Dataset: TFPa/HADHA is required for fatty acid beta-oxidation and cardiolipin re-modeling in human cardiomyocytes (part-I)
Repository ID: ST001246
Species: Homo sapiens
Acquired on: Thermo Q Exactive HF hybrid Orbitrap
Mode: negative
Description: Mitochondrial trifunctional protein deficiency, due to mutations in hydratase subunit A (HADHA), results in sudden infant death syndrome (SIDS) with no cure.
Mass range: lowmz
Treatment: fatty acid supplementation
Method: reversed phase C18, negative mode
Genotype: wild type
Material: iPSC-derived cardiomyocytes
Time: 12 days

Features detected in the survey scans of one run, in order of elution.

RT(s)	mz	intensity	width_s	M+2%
337	145.051	1.8e5	3	-
337	434.338	1.7e5	4	-
337	136.890	1.7e5	4	-
337	420.323	1.7e5	5	-
337	834.528	1.6e5	4	-
337	115.075	1.4e5	5	-
337	185.635	1.4e5	7	-
337	256.083	1.4e5	5	-
337	199.170	1.3e5	3	-
337	132.056	3.0e5	6	-
337	302.089	2.3e5	6	-
337	824.543	2.0e5	4	-
337	685.506	1.5e5	3	-
337	255.073	1.4e5	6	-
337	403.307	1.4e5	12	-
337	842.467	1.3e5	5	-
338	107.024	1.9e5	5	-
338	178.061	1.6e5	4	-
338	810.529	1.4e5	3	-
338	854.629	6.8e5	4	-
338	393.284	1.5e5	7	-
338	144.019	1.3e5	10	-
338	369.159	1.2e5	3	-
339	840.616	2.0e5	4	-
339	112.984	1.5e5	3	-
339	212.052	1.4e5	6	-
339	212.086	9.0e5	21	-
340	212.019	8.3e5	14	-
340	788.582	5.6e5	5	-
340	774.545	7.1e5	5	-
340	832.549	3.6e5	6	-
340	850.471	2.9e5	3	-
340	135.035	1.9e5	4	-
341	212.129	8.4e5	4	-
342	187.636	4.6e5	5	-
342	187.642	2.8e5	5	-
342	754.556	2.3e5	5	-
342	187.887	2.2e5	5	-
342	601.519	1.8e5	4	-
342	595.813	1.7e5	2	-
342	149.140	1.2e5	3	-
342	212.132	8.2e5	3	-
342	148.885	5.0e5	5	-
342	212.014	3.4e5	2	-
342	145.382	2.6e5	5	-
342	148.889	2.5e5	4	-
342	211.230	1.5e5	4	-
343	212.020	6.4e5	3	-
343	441.395	1.8e5	3	-
343	215.900	1.5e5	13	-
343	573.495	8.3e5	5	-
343	584.526	8.1e5	4	-
343	696.507	7.9e5	5	-
343	764.582	7.6e5	4	-
343	620.538	3.3e5	5	-
343	149.136	1.7e5	4	-
343	145.385	1.5e5	4	-
343	818.533	1.5e5	6	-
344	856.608	7.6e5	4	17
344	838.598	4.0e5	3	-
344	832.608	2.4e5	3	-
344	279.233	2.4e5	10	-
344	636.533	1.8e5	4	-
344	843.595	1.4e5	2	-
344	212.929	1.3e5	4	-
344	144.056	3.6e5	25	-
344	118.003	1.7e5	11	-
344	148.051	1.7e5	9	-
344	878.629	1.5e5	2	-
344	133.051	1.4e5	5	-
344	127.000	7.9e5	19	-
345	109.039	3.3e5	12	-
345	121.028	1.6e5	3	-
345	858.566	1.5e5	2	-
345	563.399	1.2e5	4	-
345	259.119	1.2e5	5	-
345	828.614	8.4e5	4	-
345	450.315	3.5e5	9	-
345	814.599	2.9e5	4	-
345	493.360	1.8e5	9	-
345	159.066	1.8e5	8	-
345	838.561	1.7e5	3	-
345	780.568	1.6e5	4	-
346	661.506	1.8e5	3	-
346	886.618	1.5e5	3	-
346	212.052	1.3e5	3	-
346	212.065	9.2e5	54	-
346	212.059	4.5e5	50	-
346	897.644	1.4e5	4	-
346	171.066	1.3e5	7	-
346	112.984	1.3e5	6	-
347	212.085	9.3e5	48	-
347	339.233	1.3e5	3	-
347	105.045	1.2e5	4	-
347	118.040	4.4e5	23	-
348	754.568	5.4e5	4	-
348	896.640	2.4e5	5	-
348	211.230	1.5e5	4	-
348	840.615	3.5e5	3	-
348	139.006	2.6e5	6	-
